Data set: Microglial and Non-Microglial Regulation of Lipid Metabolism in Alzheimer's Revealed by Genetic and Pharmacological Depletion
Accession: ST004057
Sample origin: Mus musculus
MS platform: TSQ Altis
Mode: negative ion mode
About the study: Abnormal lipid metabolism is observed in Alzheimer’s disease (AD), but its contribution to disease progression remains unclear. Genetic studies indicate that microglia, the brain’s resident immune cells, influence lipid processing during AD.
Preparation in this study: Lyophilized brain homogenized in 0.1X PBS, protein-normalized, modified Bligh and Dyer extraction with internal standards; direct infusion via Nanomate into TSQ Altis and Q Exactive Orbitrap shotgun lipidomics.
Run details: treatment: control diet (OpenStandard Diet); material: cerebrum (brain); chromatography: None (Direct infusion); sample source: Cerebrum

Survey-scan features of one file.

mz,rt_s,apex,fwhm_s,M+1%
663.8,1,4.5e4,3,-
803.1,2,5.5e4,2,-
939.4,2,4.7e4,5,-
828.6,3,1.0e5,5,-
591.1,3,6.6e4,5,-
529.4,3,6.1e4,6,-
605.6,3,4.4e4,6,-
946.5,3,4.2e4,4,-
981.5,3,3.6e4,4,-
999.6,3,3.3e4,2,-
676.5,3,1.1e5,3,-
632.0,3,8.0e4,4,-
550.1,3,5.9e4,4,-
819.1,3,5.1e4,5,-
908.2,3,4.7e4,5,-
972.8,3,2.3e4,5,-
830.5,4,1.0e5,6,-
568.2,4,8.9e4,4,-
722.0,4,8.5e4,7,-
803.6,4,7.1e4,6,-
944.7,4,6.4e4,2,-
510.4,4,5.1e4,5,-
613.0,4,4.9e4,3,-
741.2,4,4.8e4,4,-
713.9,4,4.7e4,5,-
991.8,4,2.7e4,8,-
521.7,4,7.9e4,4,-
632.8,4,7.8e4,4,-
606.3,4,6.4e4,7,-
507.6,4,6.2e4,3,-
715.8,4,5.5e4,4,-
746.1,4,5.1e4,4,-
987.6,4,3.9e4,6,-
950.7,4,3.5e4,4,-
783.7,5,9.9e4,7,-
854.6,5,9.1e4,3,-
667.7,5,7.1e4,5,-
607.1,5,6.5e4,5,-
975.3,5,4.4e4,4,-
680.1,5,4.1e4,3,-
